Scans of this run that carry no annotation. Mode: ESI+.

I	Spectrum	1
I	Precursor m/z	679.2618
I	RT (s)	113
mz & int (%) \\
158.860 & 2 \\
267.050 & 2 \\
307.101 & 2 \\
334.089 & 4 \\
337.053 & 5 \\
337.105 & 86 \\
338.114 & 18 \\
365.135 & 100 \\
366.138 & 17 \\
367.137 & 4 \\
369.190 & 2 \\
378.888 & 2 \\
385.041 & 2 \\
394.066 & 2 \\
447.175 & 3 \\
460.133 & 2 \\
476.558 & 2 \\
611.323 & 2 \\

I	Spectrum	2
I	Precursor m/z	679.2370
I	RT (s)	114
mz & int (%) \\
163.075 & 3 \\
217.122 & 3 \\
337.107 & 56 \\
338.108 & 21 \\
346.988 & 3 \\
365.028 & 4 \\
365.076 & 3 \\
365.136 & 100 \\
366.141 & 23 \\
367.144 & 3 \\
387.026 & 2 \\
415.028 & 2 \\
431.098 & 3 \\
448.082 & 2 \\
448.130 & 2 \\
472.178 & 4 \\
477.020 & 3 \\
538.653 & 3 \\

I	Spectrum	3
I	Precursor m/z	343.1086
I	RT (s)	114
mz & int (%) \\
84.079 & 3 \\
105.033 & 26 \\
123.044 & 3 \\
147.044 & 4 \\
153.053 & 5 \\
154.064 & 5 \\
163.075 & 100 \\
164.079 & 15 \\
167.133 & 4 \\
177.052 & 3 \\
181.047 & 4 \\
185.083 & 4 \\
215.025 & 5 \\
247.077 & 4 \\
298.014 & 3 \\
315.146 & 5 \\
325.085 & 3 \\
341.197 & 7 \\

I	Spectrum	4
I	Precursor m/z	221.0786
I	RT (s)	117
mz & int (%) \\
82.068 & 9 \\
97.101 & 11 \\
109.076 & 8 \\
123.076 & 9 \\
149.095 & 9 \\
161.011 & 7 \\
167.112 & 13 \\
177.113 & 7 \\
183.028 & 9 \\
190.080 & 10 \\
197.010 & 7 \\
203.132 & 6 \\
215.024 & 8 \\
216.983 & 10 \\
221.077 & 100 \\

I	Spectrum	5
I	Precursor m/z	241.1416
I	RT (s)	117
mz & int (%) \\
82.032 & 8 \\
85.086 & 10 \\
105.025 & 8 \\
135.086 & 10 \\
140.020 & 9 \\
154.961 & 10 \\
163.074 & 15 \\
164.990 & 11 \\
165.088 & 8 \\
167.071 & 9 \\
168.073 & 10 \\
181.054 & 31 \\
182.052 & 8 \\
208.125 & 8 \\
218.108 & 11 \\
223.030 & 11 \\
228.920 & 15 \\
241.142 & 100 \\

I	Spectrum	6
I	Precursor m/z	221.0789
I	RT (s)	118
mz & int (%) \\
105.033 & 5 \\
133.127 & 9 \\
136.107 & 8 \\
139.114 & 8 \\
160.099 & 5 \\
163.083 & 7 \\
173.050 & 7 \\
177.051 & 7 \\
178.124 & 7 \\
181.056 & 11 \\
182.956 & 6 \\
187.116 & 8 \\
193.139 & 5 \\
197.013 & 6 \\
200.057 & 6 \\
203.130 & 8 \\
218.066 & 6 \\
221.081 & 100 \\

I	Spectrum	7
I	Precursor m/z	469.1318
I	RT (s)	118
mz & int (%) \\
141.055 & 8 \\
143.000 & 9 \\
219.054 & 8 \\
223.137 & 7 \\
238.066 & 8 \\
251.126 & 29 \\
259.059 & 8 \\
269.139 & 14 \\
289.909 & 7 \\
291.148 & 9 \\
314.149 & 9 \\
341.097 & 7 \\
385.146 & 9 \\
407.131 & 12 \\
462.214 & 7 \\
466.176 & 8 \\
467.036 & 7 \\
469.129 & 100 \\

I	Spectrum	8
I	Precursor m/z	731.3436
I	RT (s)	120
mz & int (%) \\
86.095 & 11 \\
196.134 & 12 \\
255.946 & 10 \\
260.091 & 12 \\
277.194 & 14 \\
279.132 & 11 \\
297.073 & 10 \\
323.194 & 100 \\
324.204 & 35 \\
353.208 & 52 \\
368.391 & 12 \\
371.218 & 76 \\
389.233 & 29 \\
401.020 & 12 \\
533.276 & 19 \\
671.766 & 11 \\
696.315 & 14 \\
731.342 & 58 \\

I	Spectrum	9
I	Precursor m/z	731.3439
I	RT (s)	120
mz & int (%) \\
164.103 & 13 \\
186.112 & 10 \\
210.117 & 14 \\
230.139 & 23 \\
245.184 & 11 \\
271.890 & 10 \\
277.188 & 9 \\
323.196 & 100 \\
353.207 & 36 \\
371.215 & 36 \\
372.218 & 19 \\
388.002 & 10 \\
389.232 & 22 \\
515.263 & 24 \\
533.297 & 9 \\
695.322 & 12 \\
713.344 & 12 \\
731.346 & 80 \\

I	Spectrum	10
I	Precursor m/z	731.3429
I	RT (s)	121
mz & int (%) \\
196.133 & 21 \\
212.126 & 27 \\
219.020 & 10 \\
245.186 & 11 \\
277.191 & 18 \\
300.843 & 9 \\
323.196 & 100 \\
324.205 & 15 \\
353.203 & 29 \\
354.211 & 14 \\
371.218 & 31 \\
372.223 & 10 \\
501.153 & 12 \\
515.272 & 15 \\
517.139 & 19 \\
551.287 & 10 \\
695.319 & 15 \\
731.339 & 75 \\

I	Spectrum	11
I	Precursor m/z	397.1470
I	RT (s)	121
mz & int (%) \\
86.097 & 15 \\
105.020 & 9 \\
123.080 & 8 \\
168.082 & 7 \\
191.003 & 7 \\
209.076 & 13 \\
213.100 & 8 \\
232.109 & 8 \\
234.084 & 13 \\
235.090 & 14 \\
243.064 & 11 \\
257.049 & 7 \\
317.086 & 7 \\
334.127 & 8 \\
337.104 & 11 \\
351.057 & 7 \\
395.222 & 8 \\
397.145 & 100 \\

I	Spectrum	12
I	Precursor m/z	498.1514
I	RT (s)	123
mz & int (%) \\
133.049 & 9 \\
153.053 & 12 \\
154.059 & 12 \\
170.055 & 8 \\
185.081 & 97 \\
186.085 & 8 \\
194.057 & 8 \\
197.083 & 7 \\
209.082 & 8 \\
227.091 & 11 \\
259.070 & 7 \\
277.075 & 5 \\
281.105 & 8 \\
317.083 & 7 \\
317.115 & 9 \\
351.058 & 5 \\
403.092 & 5 \\
498.152 & 100 \\

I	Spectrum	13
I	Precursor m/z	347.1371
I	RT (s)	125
mz & int (%) \\
125.060 & 4 \\
142.068 & 4 \\
153.053 & 13 \\
154.058 & 5 \\
163.075 & 8 \\
170.055 & 6 \\
178.060 & 4 \\
185.080 & 100 \\
186.084 & 9 \\
211.077 & 19 \\
216.978 & 4 \\
229.098 & 5 \\
230.886 & 4 \\
251.106 & 4 \\
253.083 & 8 \\
259.070 & 4 \\
275.104 & 6 \\
278.066 & 4 \\

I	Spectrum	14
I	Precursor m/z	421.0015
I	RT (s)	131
mz & int (%) \\
109.025 & 5 \\
127.033 & 5 \\
163.014 & 8 \\
167.070 & 6 \\
181.044 & 5 \\
203.013 & 8 \\
221.018 & 22 \\
223.018 & 6 \\
233.078 & 6 \\
238.987 & 18 \\
264.143 & 5 \\
276.958 & 5 \\
295.188 & 6 \\
307.115 & 5 \\
328.989 & 8 \\
407.053 & 7 \\
419.004 & 90 \\
421.005 & 100 \\

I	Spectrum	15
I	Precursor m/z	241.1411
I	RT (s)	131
mz & int (%) \\
86.098 & 5 \\
105.031 & 11 \\
128.986 & 12 \\
135.080 & 10 \\
146.997 & 9 \\
148.115 & 9 \\
165.010 & 5 \\
167.108 & 7 \\
179.147 & 5 \\
198.117 & 5 \\
200.997 & 5 \\
219.984 & 5 \\
224.137 & 7 \\
228.960 & 5 \\
229.981 & 5 \\
238.966 & 7 \\
238.990 & 6 \\
241.141 & 100 \\

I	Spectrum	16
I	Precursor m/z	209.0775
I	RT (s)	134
mz & int (%) \\
99.079 & 6 \\
105.033 & 11 \\
109.055 & 5 \\
115.095 & 6 \\
124.036 & 5 \\
133.099 & 7 \\
149.062 & 36 \\
149.095 & 11 \\
150.060 & 6 \\
150.098 & 10 \\
151.066 & 5 \\
166.113 & 6 \\
187.048 & 5 \\
193.135 & 9 \\
197.015 & 6 \\
207.073 & 5 \\
207.115 & 5 \\
209.076 & 100 \\

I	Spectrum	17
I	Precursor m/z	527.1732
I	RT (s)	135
mz & int (%) \\
133.085 & 3 \\
176.060 & 3 \\
202.178 & 3 \\
205.051 & 3 \\
220.027 & 3 \\
221.077 & 5 \\
227.046 & 3 \\
251.028 & 3 \\
281.139 & 4 \\
282.070 & 3 \\
329.087 & 12 \\
337.108 & 14 \\
343.054 & 3 \\
435.124 & 4 \\
465.172 & 12 \\
466.178 & 4 \\
467.147 & 6 \\
527.174 & 100 \\

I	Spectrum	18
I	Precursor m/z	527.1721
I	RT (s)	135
mz & int (%) \\
85.032 & 5 \\
89.062 & 5 \\
105.031 & 5 \\
125.050 & 5 \\
187.109 & 5 \\
213.048 & 5 \\
220.071 & 10 \\
224.061 & 5 \\
253.145 & 7 \\
283.150 & 5 \\
329.083 & 10 \\
334.089 & 5 \\
337.099 & 11 \\
370.133 & 7 \\
432.661 & 5 \\
465.168 & 10 \\
468.170 & 5 \\
527.172 & 100 \\

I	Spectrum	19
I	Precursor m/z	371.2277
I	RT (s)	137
mz & int (%) \\
89.058 & 71 \\
133.084 & 81 \\
134.090 & 7 \\
177.021 & 6 \\
177.112 & 29 \\
178.121 & 10 \\
213.085 & 7 \\
217.066 & 5 \\
221.131 & 7 \\
222.140 & 8 \\
239.148 & 7 \\
249.021 & 6 \\
261.121 & 5 \\
265.143 & 5 \\
327.204 & 12 \\
369.145 & 5 \\
369.186 & 6 \\
371.225 & 100 \\

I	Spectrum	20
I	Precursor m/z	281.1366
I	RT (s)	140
mz & int (%) \\
95.088 & 4 \\
124.084 & 4 \\
140.086 & 3 \\
151.041 & 3 \\
156.018 & 3 \\
172.030 & 4 \\
188.078 & 3 \\
199.049 & 3 \\
202.073 & 3 \\
204.044 & 3 \\
221.074 & 3 \\
251.145 & 4 \\
260.054 & 4 \\
265.140 & 6 \\
266.120 & 3 \\
270.065 & 4 \\
279.121 & 6 \\
281.138 & 100 \\

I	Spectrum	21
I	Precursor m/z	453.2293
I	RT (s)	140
mz & int (%) \\
85.025 & 6 \\
161.012 & 7 \\
179.018 & 11 \\
189.054 & 6 \\
253.143 & 6 \\
265.109 & 6 \\
296.906 & 10 \\
298.082 & 6 \\
302.933 & 8 \\
309.103 & 7 \\
335.114 & 6 \\
359.245 & 7 \\
396.206 & 7 \\
410.183 & 7 \\
425.132 & 8 \\
435.221 & 26 \\
436.215 & 8 \\
453.228 & 100 \\

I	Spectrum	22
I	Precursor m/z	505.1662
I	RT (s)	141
mz & int (%) \\
134.092 & 9 \\
151.042 & 15 \\
184.061 & 11 \\
208.071 & 9 \\
213.983 & 9 \\
216.088 & 9 \\
265.138 & 9 \\
283.153 & 12 \\
293.091 & 16 \\
297.134 & 10 \\
317.130 & 15 \\
360.130 & 9 \\
365.134 & 37 \\
373.128 & 10 \\
399.073 & 9 \\
399.851 & 9 \\
503.218 & 11 \\
505.166 & 100 \\

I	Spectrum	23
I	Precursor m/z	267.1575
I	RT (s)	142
mz & int (%) \\
88.074 & 4 \\
97.098 & 6 \\
109.096 & 5 \\
141.104 & 5 \\
152.071 & 4 \\
154.088 & 4 \\
177.005 & 5 \\
179.005 & 5 \\
194.086 & 6 \\
203.048 & 5 \\
203.073 & 4 \\
203.087 & 5 \\
235.096 & 5 \\
242.981 & 4 \\
245.068 & 10 \\
249.113 & 5 \\
249.148 & 7 \\
267.155 & 100 \\

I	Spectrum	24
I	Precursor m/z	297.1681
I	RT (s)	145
mz & int (%) \\
119.049 & 8 \\
120.070 & 8 \\
135.082 & 9 \\
153.087 & 12 \\
187.051 & 10 \\
193.144 & 9 \\
197.012 & 9 \\
201.005 & 9 \\
205.953 & 8 \\
215.024 & 9 \\
233.073 & 8 \\
250.082 & 10 \\
250.189 & 10 \\
254.066 & 9 \\
263.149 & 9 \\
275.034 & 8 \\
280.177 & 9 \\
297.167 & 100 \\

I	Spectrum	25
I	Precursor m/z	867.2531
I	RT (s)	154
mz & int (%) \\
152.048 & 6 \\
156.009 & 34 \\
157.014 & 8 \\
249.109 & 24 \\
267.119 & 12 \\
285.022 & 100 \\
286.018 & 10 \\
286.988 & 6 \\
287.018 & 44 \\
288.017 & 12 \\
289.020 & 7 \\
317.054 & 6 \\
505.564 & 6 \\
541.198 & 7 \\
557.159 & 7 \\
594.155 & 7 \\
605.222 & 10 \\
641.209 & 9 \\

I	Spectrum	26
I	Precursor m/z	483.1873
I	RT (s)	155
mz & int (%) \\
87.046 & 6 \\
169.104 & 10 \\
205.085 & 22 \\
209.127 & 7 \\
219.102 & 7 \\
235.093 & 7 \\
239.088 & 7 \\
249.110 & 9 \\
281.133 & 6 \\
303.127 & 12 \\
319.131 & 8 \\
325.904 & 5 \\
378.108 & 6 \\
401.154 & 6 \\
425.743 & 5 \\
481.172 & 7 \\
481.263 & 100 \\
483.186 & 9 \\

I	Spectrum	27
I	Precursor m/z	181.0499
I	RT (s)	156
mz & int (%) \\
84.958 & 4 \\
123.077 & 6 \\
136.072 & 4 \\
142.999 & 3 \\
156.047 & 4 \\
160.073 & 6 \\
164.070 & 9 \\
166.134 & 3 \\
167.069 & 2 \\
170.075 & 5 \\
171.063 & 5 \\
175.988 & 3 \\
177.979 & 3 \\
181.051 & 100 \\

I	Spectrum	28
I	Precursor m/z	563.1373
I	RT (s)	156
mz & int (%) \\
181.047 & 15 \\
215.018 & 10 \\
301.959 & 10 \\
307.153 & 12 \\
309.124 & 11 \\
316.922 & 10 \\
321.697 & 14 \\
323.152 & 12 \\
337.100 & 34 \\
338.108 & 16 \\
365.083 & 26 \\
382.210 & 10 \\
395.022 & 10 \\
507.255 & 11 \\
543.300 & 10 \\
561.162 & 14 \\
561.337 & 12 \\
563.134 & 100 \\

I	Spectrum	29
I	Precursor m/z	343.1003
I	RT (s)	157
mz & int (%) \\
105.033 & 31 \\
127.077 & 4 \\
133.832 & 3 \\
140.049 & 3 \\
153.089 & 6 \\
156.075 & 3 \\
163.075 & 100 \\
164.078 & 7 \\
165.086 & 3 \\
166.127 & 3 \\
169.054 & 3 \\
181.049 & 22 \\
201.097 & 3 \\
230.078 & 3 \\
255.168 & 4 \\
306.100 & 3 \\
341.160 & 5 \\
341.198 & 8 \\

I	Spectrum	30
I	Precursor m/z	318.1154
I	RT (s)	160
mz & int (%) \\
85.027 & 16 \\
110.974 & 11 \\
149.059 & 84 \\
150.063 & 100 \\
151.063 & 15 \\
158.118 & 25 \\
191.106 & 12 \\
203.022 & 9 \\
214.058 & 13 \\
218.064 & 9 \\
243.093 & 12 \\
245.080 & 11 \\
257.156 & 9 \\
283.107 & 10 \\
285.096 & 11 \\
299.187 & 13 \\
309.112 & 10 \\
318.118 & 62 \\

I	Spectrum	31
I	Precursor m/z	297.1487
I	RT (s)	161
mz & int (%) \\
109.063 & 15 \\
191.091 & 15 \\
202.080 & 18 \\
211.075 & 36 \\
212.077 & 16 \\
221.097 & 26 \\
223.078 & 23 \\
223.109 & 20 \\
235.072 & 19 \\
235.113 & 16 \\
237.091 & 58 \\
238.093 & 23 \\
261.129 & 26 \\
262.130 & 15 \\
263.135 & 19 \\
277.120 & 15 \\
279.140 & 100 \\
280.140 & 17 \\

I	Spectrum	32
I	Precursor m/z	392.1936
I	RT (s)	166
mz & int (%) \\
121.070 & 2 \\
133.082 & 2 \\
137.061 & 4 \\
159.069 & 3 \\
160.061 & 4 \\
172.062 & 5 \\
173.076 & 2 \\
174.074 & 2 \\
175.077 & 2 \\
179.072 & 2 \\
188.060 & 2 \\
189.066 & 3 \\
198.074 & 2 \\
242.143 & 2 \\
260.150 & 100 \\
261.154 & 17 \\
262.150 & 2 \\
392.192 & 38 \\

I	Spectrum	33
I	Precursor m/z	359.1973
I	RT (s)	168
mz & int (%) \\
86.096 & 10 \\
161.056 & 11 \\
163.048 & 14 \\
163.077 & 100 \\
181.050 & 12 \\
191.121 & 11 \\
229.120 & 11 \\
251.112 & 10 \\
256.086 & 14 \\
261.080 & 13 \\
299.104 & 11 \\
301.125 & 14 \\
323.169 & 13 \\
339.083 & 11 \\
343.127 & 10 \\
357.141 & 16 \\
357.228 & 20 \\
359.195 & 61 \\

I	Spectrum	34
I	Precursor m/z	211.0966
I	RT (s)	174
mz & int (%) \\
105.033 & 38 \\
107.087 & 17 \\
108.055 & 10 \\
118.034 & 10 \\
119.039 & 10 \\
149.038 & 18 \\
149.062 & 100 \\
151.081 & 10 \\
156.036 & 11 \\
156.060 & 11 \\
156.079 & 10 \\
160.061 & 14 \\
176.083 & 12 \\
181.082 & 10 \\
182.089 & 14 \\
193.122 & 12 \\
208.067 & 10 \\
211.100 & 73 \\

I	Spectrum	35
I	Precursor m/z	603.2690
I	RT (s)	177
mz & int (%) \\
165.024 & 1 \\
181.051 & 4 \\
205.082 & 1 \\
209.047 & 4 \\
227.060 & 16 \\
228.066 & 2 \\
245.070 & 33 \\
246.073 & 3 \\
263.081 & 37 \\
264.084 & 2 \\
281.091 & 3 \\
415.164 & 100 \\
416.167 & 18 \\
417.172 & 4 \\
433.174 & 6 \\
434.182 & 1 \\

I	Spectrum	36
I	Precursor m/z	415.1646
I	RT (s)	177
mz & int (%) \\
149.061 & 5 \\
171.030 & 3 \\
185.074 & 3 \\
189.045 & 5 \\
190.064 & 4 \\
209.050 & 15 \\
227.059 & 21 \\
228.063 & 5 \\
245.069 & 66 \\
246.073 & 10 \\
263.080 & 89 \\
264.082 & 11 \\
265.078 & 4 \\
265.149 & 3 \\
281.093 & 5 \\
413.134 & 4 \\
413.183 & 5 \\
415.165 & 100 \\

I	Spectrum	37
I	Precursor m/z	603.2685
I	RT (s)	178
mz & int (%) \\
181.059 & 3 \\
207.063 & 3 \\
211.167 & 4 \\
217.008 & 3 \\
227.057 & 15 \\
228.066 & 6 \\
245.069 & 31 \\
263.081 & 54 \\
264.086 & 4 \\
265.075 & 3 \\
281.087 & 7 \\
365.175 & 3 \\
415.163 & 100 \\
416.167 & 20 \\
417.179 & 5 \\
433.171 & 5 \\
434.177 & 4 \\
601.299 & 4 \\

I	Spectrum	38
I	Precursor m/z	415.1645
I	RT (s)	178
mz & int (%) \\
123.041 & 11 \\
149.058 & 9 \\
163.040 & 12 \\
173.029 & 9 \\
173.076 & 8 \\
180.102 & 9 \\
189.046 & 10 \\
190.060 & 8 \\
205.107 & 13 \\
227.060 & 36 \\
245.071 & 70 \\
245.289 & 8 \\
263.080 & 58 \\
264.099 & 10 \\
281.087 & 8 \\
396.148 & 8 \\
413.180 & 12 \\
415.164 & 100 \\

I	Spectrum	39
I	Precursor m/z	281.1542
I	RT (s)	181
mz & int (%) \\
98.973 & 6 \\
99.045 & 6 \\
107.049 & 100 \\
121.063 & 7 \\
133.066 & 49 \\
134.068 & 5 \\
147.082 & 34 \\
158.998 & 7 \\
159.083 & 5 \\
161.102 & 5 \\
177.006 & 7 \\
185.045 & 6 \\
187.069 & 5 \\
187.112 & 34 \\
189.021 & 5 \\
245.158 & 5 \\
268.097 & 50 \\
279.149 & 5 \\

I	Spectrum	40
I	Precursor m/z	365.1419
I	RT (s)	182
mz & int (%) \\
89.021 & 2 \\
95.050 & 3 \\
107.054 & 1 \\
141.065 & 2 \\
182.085 & 2 \\
195.137 & 2 \\
197.010 & 2 \\
205.101 & 1 \\
219.139 & 2 \\
221.070 & 1 \\
227.101 & 2 \\
243.138 & 2 \\
290.149 & 2 \\
336.234 & 1 \\
337.091 & 2 \\
358.197 & 1 \\
363.175 & 4 \\
365.137 & 100 \\

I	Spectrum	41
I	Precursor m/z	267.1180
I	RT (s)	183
mz & int (%) \\
109.103 & 48 \\
115.060 & 49 \\
121.034 & 34 \\
125.061 & 32 \\
125.097 & 38 \\
127.068 & 56 \\
137.106 & 37 \\
173.092 & 40 \\
178.067 & 54 \\
184.064 & 39 \\
200.119 & 40 \\
209.120 & 85 \\
218.094 & 41 \\
245.125 & 41 \\
249.146 & 77 \\
263.075 & 54 \\
265.141 & 84 \\
267.119 & 100 \\

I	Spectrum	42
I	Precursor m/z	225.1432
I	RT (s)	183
mz & int (%) \\
79.050 & 5 \\
105.040 & 5 \\
105.904 & 9 \\
127.117 & 7 \\
137.095 & 6 \\
146.032 & 7 \\
147.045 & 5 \\
153.089 & 5 \\
156.077 & 6 \\
167.071 & 5 \\
174.134 & 7 \\
181.128 & 6 \\
185.108 & 5 \\
186.976 & 5 \\
190.045 & 6 \\
192.811 & 7 \\
207.149 & 11 \\
225.146 & 100 \\

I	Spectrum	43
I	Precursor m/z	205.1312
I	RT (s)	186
mz & int (%) \\
105.032 & 4 \\
113.964 & 4 \\
129.028 & 4 \\
152.044 & 4 \\
160.981 & 4 \\
161.096 & 4 \\
165.066 & 5 \\
165.116 & 14 \\
178.122 & 25 \\
181.076 & 4 \\
185.081 & 4 \\
185.103 & 11 \\
194.092 & 4 \\
196.139 & 7 \\
197.011 & 6 \\
202.085 & 8 \\
202.106 & 4 \\
205.129 & 100 \\

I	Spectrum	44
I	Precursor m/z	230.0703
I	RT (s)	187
mz & int (%) \\
77.039 & 3 \\
105.034 & 59 \\
106.037 & 5 \\
117.001 & 2 \\
145.017 & 3 \\
149.058 & 14 \\
150.064 & 12 \\
160.989 & 7 \\
163.027 & 10 \\
179.002 & 12 \\
181.041 & 6 \\
197.013 & 36 \\
198.014 & 3 \\
204.052 & 3 \\
207.053 & 5 \\
215.023 & 33 \\
225.064 & 8 \\
230.071 & 100 \\

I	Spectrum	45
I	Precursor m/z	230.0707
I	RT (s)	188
mz & int (%) \\
77.037 & 3 \\
105.033 & 61 \\
106.037 & 8 \\
117.003 & 4 \\
145.020 & 2 \\
149.060 & 15 \\
150.063 & 10 \\
160.993 & 11 \\
163.028 & 10 \\
179.001 & 15 \\
181.036 & 7 \\
197.012 & 30 \\
207.054 & 3 \\
212.101 & 2 \\
215.023 & 27 \\
216.029 & 5 \\
225.065 & 4 \\
230.071 & 100 \\

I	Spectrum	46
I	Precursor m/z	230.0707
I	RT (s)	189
mz & int (%) \\
77.040 & 3 \\
105.033 & 54 \\
149.061 & 16 \\
150.062 & 16 \\
157.073 & 3 \\
163.026 & 10 \\
177.043 & 3 \\
179.002 & 8 \\
181.037 & 7 \\
189.119 & 3 \\
193.125 & 5 \\
197.014 & 14 \\
198.016 & 7 \\
211.106 & 3 \\
215.024 & 30 \\
225.065 & 6 \\
226.969 & 3 \\
230.072 & 100 \\

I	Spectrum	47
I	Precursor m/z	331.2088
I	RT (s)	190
mz & int (%) \\
105.032 & 5 \\
105.071 & 3 \\
125.096 & 5 \\
149.059 & 89 \\
150.062 & 10 \\
155.109 & 3 \\
196.970 & 3 \\
198.083 & 4 \\
213.102 & 3 \\
233.029 & 3 \\
251.083 & 3 \\
252.091 & 3 \\
255.113 & 6 \\
291.137 & 4 \\
322.129 & 4 \\
329.150 & 3 \\
329.194 & 13 \\
331.208 & 100 \\

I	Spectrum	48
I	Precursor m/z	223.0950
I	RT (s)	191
mz & int (%) \\
96.088 & 7 \\
114.048 & 7 \\
123.080 & 7 \\
134.064 & 8 \\
136.937 & 9 \\
151.092 & 6 \\
161.087 & 8 \\
169.071 & 11 \\
170.069 & 7 \\
177.131 & 7 \\
179.063 & 6 \\
196.825 & 10 \\
201.096 & 9 \\
204.109 & 7 \\
207.139 & 13 \\
212.243 & 9 \\
217.074 & 7 \\
223.092 & 100 \\

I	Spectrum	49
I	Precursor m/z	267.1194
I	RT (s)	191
mz & int (%) \\
105.069 & 10 \\
111.964 & 11 \\
150.058 & 11 \\
153.091 & 11 \\
154.926 & 11 \\
179.119 & 11 \\
189.024 & 21 \\
200.099 & 12 \\
215.021 & 17 \\
231.129 & 11 \\
235.108 & 11 \\
242.067 & 10 \\
245.047 & 11 \\
247.087 & 21 \\
249.109 & 9 \\
249.150 & 19 \\
256.058 & 11 \\
267.117 & 100 \\

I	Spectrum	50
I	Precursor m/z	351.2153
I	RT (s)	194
mz & int (%) \\
77.005 & 2 \\
111.082 & 2 \\
126.060 & 2 \\
157.091 & 3 \\
177.090 & 2 \\
193.124 & 2 \\
203.144 & 2 \\
237.113 & 3 \\
252.097 & 2 \\
293.138 & 4 \\
294.070 & 2 \\
327.079 & 2 \\
327.110 & 2 \\
330.077 & 2 \\
333.205 & 9 \\
349.163 & 7 \\
349.198 & 9 \\
351.213 & 100 \\

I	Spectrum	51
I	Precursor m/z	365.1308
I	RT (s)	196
mz & int (%) \\
162.041 & 33 \\
167.078 & 28 \\
197.010 & 29 \\
197.133 & 31 \\
200.110 & 28 \\
215.017 & 48 \\
221.166 & 29 \\
229.123 & 30 \\
247.087 & 53 \\
251.123 & 93 \\
264.169 & 34 \\
274.833 & 34 \\
293.141 & 41 \\
309.166 & 50 \\
351.109 & 41 \\
363.127 & 30 \\
363.174 & 100 \\
363.213 & 35 \\

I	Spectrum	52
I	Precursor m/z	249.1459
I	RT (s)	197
mz & int (%) \\
105.037 & 7 \\
121.100 & 5 \\
130.075 & 5 \\
136.067 & 5 \\
157.022 & 6 \\
160.010 & 6 \\
172.081 & 5 \\
175.076 & 5 \\
201.930 & 5 \\
204.153 & 7 \\
209.069 & 8 \\
215.026 & 7 \\
217.111 & 9 \\
232.034 & 6 \\
233.097 & 5 \\
235.107 & 5 \\
247.110 & 5 \\
249.147 & 100 \\

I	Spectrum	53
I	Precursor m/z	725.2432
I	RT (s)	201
mz & int (%) \\
137.006 & 8 \\
181.051 & 8 \\
213.127 & 8 \\
313.099 & 8 \\
337.107 & 14 \\
343.109 & 7 \\
365.138 & 8 \\
383.201 & 7 \\
492.190 & 7 \\
519.123 & 7 \\
578.645 & 9 \\
721.385 & 34 \\
721.894 & 31 \\
722.249 & 8 \\
722.352 & 12 \\
722.395 & 28 \\
723.419 & 7 \\
725.246 & 100 \\

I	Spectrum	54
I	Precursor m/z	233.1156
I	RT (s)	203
mz & int (%) \\
77.040 & 9 \\
97.065 & 9 \\
105.032 & 10 \\
126.118 & 12 \\
128.079 & 15 \\
134.998 & 9 \\
138.130 & 10 \\
145.015 & 9 \\
157.024 & 13 \\
179.094 & 18 \\
181.911 & 16 \\
187.098 & 12 \\
191.142 & 11 \\
197.011 & 19 \\
200.084 & 11 \\
205.128 & 13 \\
221.084 & 14 \\
233.115 & 100 \\

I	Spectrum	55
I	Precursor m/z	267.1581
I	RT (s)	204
mz & int (%) \\
96.078 & 5 \\
107.048 & 6 \\
109.026 & 6 \\
110.063 & 6 \\
124.073 & 5 \\
125.103 & 6 \\
147.069 & 5 \\
165.126 & 5 \\
178.999 & 5 \\
183.086 & 5 \\
191.112 & 10 \\
244.176 & 5 \\
245.067 & 6 \\
249.148 & 6 \\
250.170 & 7 \\
256.151 & 8 \\
265.153 & 6 \\
267.155 & 100 \\

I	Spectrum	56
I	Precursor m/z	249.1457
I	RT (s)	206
mz & int (%) \\
95.006 & 5 \\
110.065 & 7 \\
111.076 & 4 \\
121.063 & 3 \\
151.071 & 3 \\
160.063 & 5 \\
167.067 & 4 \\
180.998 & 3 \\
191.073 & 3 \\
191.147 & 3 \\
197.017 & 3 \\
219.118 & 5 \\
229.077 & 3 \\
231.136 & 5 \\
237.123 & 3 \\
239.112 & 3 \\
242.080 & 5 \\
249.144 & 100 \\

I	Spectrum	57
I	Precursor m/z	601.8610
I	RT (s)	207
mz & int (%) \\
151.037 & 76 \\
177.033 & 45 \\
237.043 & 52 \\
258.076 & 42 \\
269.964 & 43 \\
278.142 & 49 \\
284.124 & 48 \\
291.150 & 54 \\
306.083 & 54 \\
333.124 & 55 \\
337.099 & 80 \\
337.204 & 46 \\
353.155 & 57 \\
356.164 & 46 \\
365.134 & 100 \\
407.053 & 81 \\
462.090 & 46 \\
593.352 & 61 \\

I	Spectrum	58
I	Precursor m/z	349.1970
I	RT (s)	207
mz & int (%) \\
148.082 & 4 \\
167.105 & 4 \\
173.056 & 4 \\
189.109 & 4 \\
196.985 & 4 \\
197.120 & 5 \\
226.124 & 4 \\
246.150 & 4 \\
280.079 & 3 \\
285.121 & 4 \\
299.144 & 4 \\
308.041 & 4 \\
313.154 & 5 \\
331.204 & 4 \\
347.153 & 6 \\
347.187 & 4 \\
347.259 & 5 \\
349.199 & 100 \\

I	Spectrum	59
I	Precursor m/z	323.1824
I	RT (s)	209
mz & int (%) \\
129.071 & 11 \\
143.107 & 8 \\
157.128 & 8 \\
179.109 & 8 \\
181.083 & 7 \\
185.114 & 7 \\
203.009 & 7 \\
210.049 & 8 \\
211.075 & 7 \\
217.003 & 7 \\
249.149 & 16 \\
287.169 & 9 \\
305.154 & 10 \\
310.999 & 8 \\
321.136 & 11 \\
321.180 & 15 \\
321.232 & 12 \\
323.184 & 100 \\

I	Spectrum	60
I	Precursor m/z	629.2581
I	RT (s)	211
mz & int (%) \\
89.058 & 11 \\
107.048 & 23 \\
137.056 & 11 \\
151.038 & 100 \\
152.040 & 24 \\
169.050 & 19 \\
177.115 & 16 \\
181.049 & 10 \\
276.984 & 11 \\
281.157 & 22 \\
295.078 & 17 \\
296.115 & 14 \\
301.104 & 18 \\
309.676 & 10 \\
313.092 & 68 \\
314.100 & 12 \\
407.069 & 11 \\
626.343 & 20 \\

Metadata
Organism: Homo sapiens
MS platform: maXis
Material: feces
Dataset: Danone fermentation study
Keywords: fecal, fermentation, fermented foods
